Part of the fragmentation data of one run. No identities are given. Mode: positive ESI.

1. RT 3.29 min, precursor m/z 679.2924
m/z = 365.136 337.105 366.138 367.147 338.107 381.188 365.191 574.164 169.108 201.125 224.160 366.196 225.027 292.180 351.165 544.306 429.761 232.069 263.148 662.893 192.091 205.103 350.733 405.098 515.118 654.606 121.034 283.177
relative abundance = 999 457 290 106 93 71 61 59 57 57 55 55 53 53 53 53 51 49 49 49 47 47 47 47 47 47 45 45

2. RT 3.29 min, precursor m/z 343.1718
m/z = 163.076 105.034 164.078 155.102 163.132 307.190 341.264 137.057 94.072 99.048 155.069 341.200 97.063 131.049 189.061 230.070 331.222 106.036 135.049 174.122 186.152 209.109 239.109 254.084 306.186 314.036 169.105 177.088
relative abundance = 999 526 124 81 57 57 53 49 47 47 47 47 45 45 45 45 45 43 43 43 43 43 43 43 43 43 41 41

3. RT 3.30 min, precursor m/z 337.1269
m/z = 335.183 167.066 165.073 256.037 239.066 96.055 186.937 212.092 108.017 179.105 204.079 221.081 246.101 263.100 288.103 155.110 133.067 335.116 119.082 126.097 189.085 274.070 314.201 144.997 219.057 251.127 253.096 303.191
relative abundance = 999 244 204 204 197 189 189 189 181 181 181 181 181 181 181 173 165 165 157 157 157 157 157 149 149 149 149 149

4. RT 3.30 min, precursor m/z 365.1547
m/z = 251.125 363.176 349.179 291.153 121.037 293.136 309.167 326.230 195.100 105.081 191.075 204.173 123.054 211.071 205.083 149.025 196.999 209.043 347.166 205.163 308.156 179.065 288.113 363.230 196.104 249.058 313.937 291.187
relative abundance = 999 786 692 666 533 533 466 453 413 386 386 386 360 360 346 333 333 333 333 320 320 306 306 306 293 293 293 280

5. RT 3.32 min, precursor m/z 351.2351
m/z = 191.073 130.079 270.109 177.128 181.087 333.210 349.209 317.083 179.147 335.152 235.088 236.176 349.145 145.104 194.171 263.110 306.221 311.195 315.182 334.210 217.037 225.066 237.106 309.157 293.144
relative abundance = 999 658 634 609 609 585 585 560 536 536 512 512 512 487 487 487 487 487 487 487 463 463 463 463 414

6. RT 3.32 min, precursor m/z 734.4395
m/z = 579.276 447.738 343.193 654.365 229.116 352.155 517.291 225.110 551.327 574.702 119.093 127.077 369.219 571.302 177.109 418.741 447.245 457.761 525.722 225.149 374.241 461.238 503.731 504.239 504.278 565.327 590.664 728.076
relative abundance = 999 704 520 448 347 347 347 316 306 306 296 296 296 296 285 285 285 285 285 275 275 275 275 275 275 275 275 275

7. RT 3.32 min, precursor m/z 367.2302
m/z = 365.137 365.191 251.128 309.168 244.104 307.143 121.042 190.103 105.034
relative abundance = 999 141 73 55 42 38 33 32 31

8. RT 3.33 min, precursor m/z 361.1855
m/z = 163.075 105.034 164.079 291.205 167.079 359.249 344.174 342.171 361.189 167.104 180.088 191.147 226.117 247.100 337.117 341.249 160.132 209.161 218.067 341.198 156.075 189.085 208.047 275.194 283.337 343.159 282.117 306.200
relative abundance = 999 566 233 140 130 120 110 107 103 90 83 83 83 83 83 83 80 77 77 77 73 73 73 73 73 73 70 70

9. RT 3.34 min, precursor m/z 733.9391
m/z = 187.112 553.758 579.286 407.196 367.207 256.132 421.217 201.127 664.066 312.076 331.146 421.182 365.204 484.247 604.826 659.172 383.218 597.322 668.827 129.108 149.061 306.182 556.184 624.590 648.531 732.380 387.154 448.719
relative abundance = 999 999 975 878 853 828 828 804 780 756 756 731 707 707 707 707 658 658 658 634 634 634 634 634 634 634 609 609

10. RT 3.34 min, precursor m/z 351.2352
m/z = 349.200 333.194 293.136 235.098 157.105 95.089 311.139 199.122 295.148 130.077 147.048 167.113 172.990 240.118 122.040 145.102 282.174 141.017 164.081 172.930 189.090 227.200 261.088 109.066 121.069 151.095 217.105 266.085
relative abundance = 999 783 770 513 473 378 378 364 364 351 351 337 337 337 324 324 324 310 310 310 310 310 310 297 297 297 297 297

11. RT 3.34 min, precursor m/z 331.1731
m/z = 149.060 105.034 151.076 112.970 181.067 277.183 189.090 313.146 191.089 153.067 213.114 285.113 121.994 287.130 252.098 223.122 286.117 287.017 175.083 261.105 262.056 150.060 206.067 209.063 302.195 315.192 137.062 239.121
relative abundance = 999 359 152 110 95 92 87 87 85 82 80 77 70 70 67 65 65 65 62 62 62 60 60 60 60 60 57 57

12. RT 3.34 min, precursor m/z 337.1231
m/z = 335.183 293.200 115.034 301.179 226.039 107.081 144.091 161.135 163.036 179.070 235.097 250.126 160.986 163.102 221.119 260.164 279.125 335.238 300.186 311.114 335.144 113.070 264.071 272.086 121.097 179.107 277.150 292.170
relative abundance = 999 225 208 208 200 192 192 192 192 192 192 192 183 183 183 183 183 183 175 175 175 167 167 167 158 158 158 158

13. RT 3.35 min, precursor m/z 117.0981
m/z = 89.058 97.972
relative abundance = 999 706

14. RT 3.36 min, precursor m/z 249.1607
m/z = 193.117 127.037 113.061 160.084 115.957 247.063 121.073 200.055 207.116 235.095 220.106 147.074 159.082 176.083 209.992 247.130 139.050 176.974 179.067 186.089 189.044 195.070 217.093 218.020 155.038 178.056 205.123 212.034
relative abundance = 999 966 899 866 832 832 799 799 799 799 733 699 699 699 699 699 666 666 666 666 666 666 666 666 632 632 632 632

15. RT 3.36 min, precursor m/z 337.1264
m/z = 335.185 169.100 215.038 335.143 261.152 157.075 199.131 209.066 191.086 203.146 205.080 294.223 226.105 234.093 295.004 301.179 136.049 182.054 250.041 267.152 285.134 290.121 305.202 311.188 157.015 173.118 222.116 235.132
relative abundance = 999 229 194 194 147 141 141 141 135 129 129 129 123 123 123 123 117 117 117 117 117 117 117 117 112 112 112 112

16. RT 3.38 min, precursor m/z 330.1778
m/z = 149.060 105.035 149.132 289.135 305.099 307.148 230.046 295.190 277.179 222.027 155.102 279.142 108.050 209.068 121.027 184.085 312.143 224.102 254.087 270.037 288.038 155.038 157.104 191.056 192.074 255.096 291.192 312.107
relative abundance = 999 190 121 108 106 98 95 85 77 75 72 72 70 70 67 67 67 64 64 64 62 59 59 59 59 59 59 59

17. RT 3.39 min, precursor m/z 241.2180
m/z = 123.117 239.095 209.149 181.058 163.074 221.153 184.088 203.112 211.086 237.066 138.069 201.122 135.084 150.100 219.004 223.144 117.092 132.094 147.123 222.110 223.048 173.050 202.122 207.138 218.125 235.034 121.042 160.119
relative abundance = 999 710 526 434 407 368 329 329 329 329 315 315 302 302 302 302 289 289 289 289 289 276 276 276 276 276 263 263

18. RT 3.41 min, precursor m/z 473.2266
m/z = 355.139 199.176 371.960 189.088 269.201 109.061 207.101 209.008 365.112 261.118 262.330 279.083 295.209 386.177 470.292 229.071 314.043 380.288 412.152 419.238 151.071 173.063 181.050 245.070 434.158 137.060 216.075 232.069
relative abundance = 999 736 736 683 683 657 657 657 657 631 631 631 631 631 631 604 604 604 604 604 578 578 578 578 578 552 552 552

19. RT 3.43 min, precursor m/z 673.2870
m/z = 181.050 343.103 199.057 313.093 182.051 331.154 153.056 638.240 325.100 151.075 125.056 439.169 344.101 140.050 421.171 522.832 151.039 513.180 654.408 265.129 253.090 255.109 639.545 271.086 314.150 327.161 129.068 163.077
relative abundance = 999 219 168 85 80 77 73 67 60 59 57 56 55 52 51 43 42 42 39 38 37 37 37 35 35 35 34 34

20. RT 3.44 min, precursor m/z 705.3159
m/z = 365.137 181.050 366.139 189.090 365.193 177.088 153.069 175.075 213.110 235.138 476.899 165.093 199.062 205.052 570.335 116.049 282.187 517.793 576.343 422.248 167.030 279.694 301.179 151.112 223.107 293.115 327.128 347.001
relative abundance = 999 904 198 159 135 131 127 119 119 119 119 111 111 111 111 107 107 107 107 103 99 99 99 95 95 95 95 95

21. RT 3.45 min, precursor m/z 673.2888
m/z = 151.039 313.090 181.049 343.101 331.153 314.097 345.164 163.082 199.057 137.061 108.021 251.108 152.041 182.052 337.101 169.053 549.168 326.086 671.220 453.183 135.049 131.047 170.977 235.105 243.172 327.161 670.965 121.066
relative abundance = 999 599 566 188 120 98 92 90 90 86 80 76 74 74 74 71 67 65 65 63 57 55 55 55 55 55 55 53

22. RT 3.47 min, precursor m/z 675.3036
m/z = 313.092 151.039 365.136 337.106 314.100 327.159 169.049 335.190 351.222 366.146 125.061 137.061 163.076 181.050 381.185 253.079 273.113 295.076 343.101 622.539 470.029 633.536 197.117 235.099 352.174 363.178 387.182 426.926
relative abundance = 999 973 706 437 307 237 163 88 82 79 75 68 68 67 67 60 60 60 60 60 58 58 56 56 56 54 54 53

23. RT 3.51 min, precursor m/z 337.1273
m/z = 335.181 335.147 157.085 198.088 106.080 249.092 143.097 93.074 210.907 275.083 317.228 98.974 144.081 167.111 224.186 226.120 318.175 321.212 109.101 139.062 191.111 210.183 228.055 103.061 226.012 247.093 327.110 219.110
relative abundance = 999 445 304 282 271 271 261 250 250 250 250 239 239 239 239 239 239 239 228 228 228 228 228 217 217 217 217 206

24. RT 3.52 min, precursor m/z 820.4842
m/z = 143.119 129.105 299.210 475.250 569.858 659.320 186.125 343.197 201.125 433.253 705.892 315.203 695.346 286.161 687.389 711.402 610.350 611.231 615.979 802.633 769.470 660.060 767.941 413.744 694.434 253.089 583.364 694.385
relative abundance = 999 709 473 473 440 408 398 398 387 387 387 376 376 355 355 355 344 344 344 344 333 322 322 311 311 301 301 301

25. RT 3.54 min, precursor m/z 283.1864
m/z = 107.049 189.129 108.053 213.103 265.158 147.078 214.083 121.065 151.110 165.073 131.049 249.152 109.057 115.050 133.063 139.071 148.082 176.113 125.096 151.078 179.142 191.130 276.144 105.073 134.062 149.054 156.077 245.110
relative abundance = 999 283 181 114 93 90 88 74 62 62 59 59 57 57 57 57 57 57 52 52 52 52 52 50 50 50 50 50

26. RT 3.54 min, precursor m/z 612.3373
m/z = 283.169 107.049 284.173 307.169 295.103 301.183 349.182 337.110 308.168 133.050 187.113 213.127 610.729 339.126 145.048 115.038 302.182 241.065 277.092 365.134 562.319 137.064 361.182 409.192 259.081 380.187 537.974 317.108
relative abundance = 999 501 498 460 392 238 230 222 200 185 185 173 166 155 151 143 132 124 121 113 113 109 109 109 106 102 102 98

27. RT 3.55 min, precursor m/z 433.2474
m/z = 307.169 131.050 349.178 107.050 308.175 361.184 379.185 350.185 187.109 213.135 333.190 214.131 147.079 185.066 133.049 133.067 159.086 108.055 173.100 245.132 309.176 362.184 145.065 401.177 121.071 167.079 185.092 187.076
relative abundance = 999 330 323 237 225 145 138 133 123 123 123 109 107 100 97 90 90 74 74 74 74 74 69 69 66 66 66 66

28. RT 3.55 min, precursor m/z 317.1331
m/z = 149.060 105.035 150.063 161.059 143.002 256.139 299.092 285.150 191.023 194.041 211.040 251.095 98.972 226.161 237.216 273.968 275.062 291.049 300.159 300.252 97.037 182.994 233.079 128.991 151.061 263.061 107.049 111.047
relative abundance = 999 196 166 119 102 98 98 91 81 81 81 81 78 78 78 78 78 78 78 78 75 75 75 71 71 71 68 68

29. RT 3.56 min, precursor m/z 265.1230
m/z = 205.085 173.059 217.086 190.061 115.054 128.062 145.065 203.070 147.043 191.069 175.041 117.068 174.061 102.047 155.059 187.070 206.091 224.099 99.936 247.131 167.071 235.098 149.107 109.106 184.163 202.062 203.110 130.042
relative abundance = 999 740 380 255 175 164 158 155 132 117 95 88 86 84 82 80 80 71 69 67 65 65 63 60 56 56 56 54

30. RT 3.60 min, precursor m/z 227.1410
m/z = 209.117 149.059 163.113 181.124 119.082 105.034 109.100 135.117 164.119 209.154 211.132 207.058 95.084 119.041 135.077 210.118 127.119 133.094 183.043 131.106 186.958 201.097 217.102 121.099 154.094 196.096 201.119 147.048
relative abundance = 999 980 846 534 350 318 318 318 236 236 229 223 216 197 185 185 178 178 178 172 172 172 172 153 153 153 153 146

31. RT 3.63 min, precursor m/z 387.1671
m/z = 369.132 337.107 339.123 338.110 319.093 340.123 371.136 195.066 167.070 351.122 291.105 191.071 359.147 306.088 385.219 206.069 250.064 248.080 308.099 370.134 194.070 247.074 277.086 261.055 357.133 320.096 202.081 341.140
relative abundance = 999 921 507 425 382 281 238 230 226 219 199 187 187 180 180 176 176 172 168 168 164 160 156 152 148 144 140 140

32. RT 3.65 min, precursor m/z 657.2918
m/z = 181.049 343.103 107.051 182.051 199.060 321.149 339.155 433.148 405.169 211.147 133.068 140.046 546.139 344.106 394.070 235.093 472.152 315.160 357.168 452.142 109.032 301.093 365.135 472.247 515.312 93.030 201.127 207.098
relative abundance = 999 487 234 192 158 156 132 119 110 107 102 102 88 85 83 78 78 76 76 76 73 71 71 71 71 68 68 68

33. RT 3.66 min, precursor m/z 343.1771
m/z = 163.076 105.033 164.080 311.224 209.154 307.193 325.171 323.184 113.093 147.044 239.998 204.057 221.075 233.078 233.148 303.066 165.129 196.051 269.070 277.176 282.180 113.061 183.067 204.116 314.138 106.040 181.052 185.122
relative abundance = 999 362 115 98 77 67 65 56 52 50 50 48 46 46 46 46 44 44 44 44 44 42 42 42 42 40 40 40

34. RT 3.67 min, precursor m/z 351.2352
m/z = 349.195 207.136 151.100 129.068 163.079 167.113 249.105 243.206 293.173 341.148 168.018 209.080 217.111 237.176 273.110 315.122 333.205 153.093 253.150 133.060 256.183 281.076 299.205 310.214 317.211 181.084 191.141 123.010
relative abundance = 999 434 377 283 283 283 283 273 273 264 255 236 236 236 236 236 236 226 226 217 217 217 217 217 217 207 207 198

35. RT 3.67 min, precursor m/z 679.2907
m/z = 365.135 337.103 366.137 338.111 367.146 105.034 457.025 617.361 339.109 335.183 367.105 125.063 298.175 351.216 361.134 221.066 229.062 614.223 631.795 149.061 159.074 180.114 187.078 244.059 339.157 369.101 499.281 598.094
relative abundance = 999 342 238 127 69 67 58 58 56 53 53 49 49 49 49 47 47 47 47 45 45 45 45 45 45 45 45 45

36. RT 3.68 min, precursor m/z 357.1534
m/z = 163.075 105.034 355.280 107.083 339.129 355.174 163.113 99.002 147.077 121.069 204.065 234.053 193.969 201.060 209.149 337.216 181.017 205.078 205.132 293.217 328.085 256.221 355.215 103.048 152.050 161.019 165.062 231.149
relative abundance = 999 436 181 157 157 106 95 92 92 89 89 89 85 85 85 85 82 82 82 82 82 78 78 75 75 75 75 75

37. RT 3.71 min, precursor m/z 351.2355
m/z = 349.197 317.215 291.171 173.131 211.134 349.163 299.210 305.177 333.219 335.229 227.071 268.158 214.083 189.107 284.171 290.256 159.072 205.081 259.174 308.270 119.083 150.068 233.076 233.152 250.129 219.066 307.163 97.067
relative abundance = 999 283 277 263 263 263 216 209 202 202 196 196 189 175 175 175 169 169 169 169 162 162 162 162 162 155 155 149

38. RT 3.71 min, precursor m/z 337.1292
m/z = 335.184 147.121 277.107 335.134 151.076 290.175 164.078 216.151 229.071 104.064 185.141 290.124 279.133 289.085 283.133 137.976 196.012 234.060 272.135 299.219 303.174 320.185 321.097 329.675
relative abundance = 999 270 263 189 169 169 162 155 155 148 148 148 142 142 135 128 128 128 128 128 128 128 128 128

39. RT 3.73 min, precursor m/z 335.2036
m/z = 149.060 333.211 312.666 167.066 232.014 281.039 211.118 188.113 180.037 229.062 251.029 333.149 191.067 223.036 235.080 284.074 312.101 316.128 173.113 209.028 235.849 257.101 292.880 298.099 299.151 313.060 150.060
relative abundance = 999 535 394 338 338 338 323 309 295 295 295 295 281 281 281 281 281 281 267 267 267 267 267 267 267 267 239

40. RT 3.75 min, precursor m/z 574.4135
m/z = 365.136 337.106 177.114 191.075 366.126 331.200 419.164 149.056 392.650 420.121 251.151 103.038 279.179 298.130 451.288 114.089 121.101 168.070 227.047 284.077 413.190 179.094 288.116 293.098 324.153 572.706 116.057 127.038
relative abundance = 999 242 236 230 199 180 174 168 168 168 161 155 155 155 155 149 149 149 149 149 149 143 143 143 143 143 137 137

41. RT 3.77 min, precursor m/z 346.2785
m/z = 311.222 211.168 293.212 312.226 193.157 163.075 275.199 106.039 105.035 125.094 155.107 321.100 209.153 123.081 309.205 204.858 294.215 151.025 212.176 293.868 193.121 276.201 297.080 135.979 153.087 185.136 206.161 296.082
relative abundance = 999 528 424 308 204 193 184 129 124 124 110 102 94 91 88 85 85 77 77 74 72 72 72 69 69 69 69 69

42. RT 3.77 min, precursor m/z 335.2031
m/z = 105.032 333.199 150.062 149.057 273.167 292.166 276.128 93.068 303.115 311.170 151.070 259.084 321.096 132.057 210.105 253.058 267.094 319.246 187.045 247.213 333.170 111.118 219.166 253.177 267.195 299.195 161.097 166.112
relative abundance = 999 949 924 874 824 774 674 649 624 624 599 599 599 574 574 574 574 574 549 549 549 524 524 524 524 524 500 500

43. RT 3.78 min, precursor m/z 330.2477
m/z = 149.060 105.034 295.187 209.119 277.182 210.123 279.191 177.093 163.107 211.025 258.086 147.089 150.068 269.086 312.259 169.128 217.189 131.086 133.101 207.098 151.088 173.066 283.096 149.098 161.046 181.071 182.070 197.099
relative abundance = 999 287 278 199 147 92 92 86 79 76 76 73 73 73 73 70 70 67 67 67 64 64 64 61 61 61 61 61

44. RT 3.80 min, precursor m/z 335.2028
m/z = 149.059 333.203 333.167 205.026 147.121 285.050 305.087 105.036 108.059 227.113 123.083 138.062 267.153 277.212 315.164 333.258 99.041 106.037 123.045 151.068 230.116 241.185 276.220 285.281 328.153 133.067 259.042 281.129
relative abundance = 999 608 586 367 333 321 298 275 275 275 264 264 264 264 264 264 253 253 253 253 253 253 253 253 253 241 241 241

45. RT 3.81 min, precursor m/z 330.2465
m/z = 149.060 105.034 295.189 209.117 150.063 277.182 318.746 156.107 210.125 287.129 155.006 220.906 97.067 125.063 125.092 229.086 259.167 155.104 192.079 197.054 299.092 310.081 114.923 167.102 201.001 219.086 273.047 291.029
relative abundance = 999 238 230 149 124 105 86 70 70 70 67 67 65 62 62 62 59 57 57 57 57 57 54 54 54 54 54 54

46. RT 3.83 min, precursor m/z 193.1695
m/z = 105.033 123.043 135.118 136.119 106.037 125.032 177.085 124.047 107.088 154.939 133.023 136.072 111.083 175.148 178.100 106.059 153.125 115.048 167.980 191.102 104.916 123.118 157.099 157.988 176.150
relative abundance = 999 307 184 169 121 118 118 112 80 77 72 72 66 66 66 63 63 60 60 60 57 57 57 55 55

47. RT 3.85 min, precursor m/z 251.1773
m/z = 249.147 121.064 211.086 116.029 105.033 151.083 106.041 178.079 227.032 196.087 240.118 191.101 197.014 228.088 179.144 186.076 123.079 127.112 132.060 159.120 172.042 215.024 233.159
relative abundance = 999 736 736 710 684 684 657 657 631 605 579 552 552 552 526 526 500 500 500 500 500 500 368

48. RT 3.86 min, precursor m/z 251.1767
m/z = 249.147 241.043 233.148 231.191 229.996 173.081 215.035 98.096 159.027 198.136 231.751 135.120 193.119 95.062
relative abundance = 999 789 736 657 631 605 605 579 579 579 579 526 526 500

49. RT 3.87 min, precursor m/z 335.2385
m/z = 150.063 149.057 162.128 333.168 123.012 151.151 151.069 249.183 213.156 215.140 230.101 249.120 94.064 151.095 181.065 151.114 179.001 225.021 107.071 167.070 175.114 225.083 333.214 196.207 219.184 235.129 236.170 257.155
relative abundance = 999 828 682 682 657 633 609 609 584 584 584 584 560 560 560 536 511 511 487 487 487 487 487 463 463 463 463 463

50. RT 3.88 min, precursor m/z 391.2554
m/z = 373.220 245.139 227.129 355.214 374.220 321.100 171.097 117.070 157.084 231.123 389.191 217.143 246.145 282.130 125.096 223.128 122.108 165.078 219.139 235.059 262.123 281.176 333.102 372.240 196.018 290.188 142.064 299.164
relative abundance = 999 396 384 266 253 215 181 169 164 160 148 143 135 114 110 110 105 105 101 101 101 101 101 101 97 97 93 93

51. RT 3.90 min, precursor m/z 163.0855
m/z = 105.034 106.037 139.982 134.977 104.887 141.982 131.049 125.096 158.000
relative abundance = 999 223 62 48 46 46 38 37 35

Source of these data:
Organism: Homo sapiens
MS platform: maXis
Material: skin swab
Title: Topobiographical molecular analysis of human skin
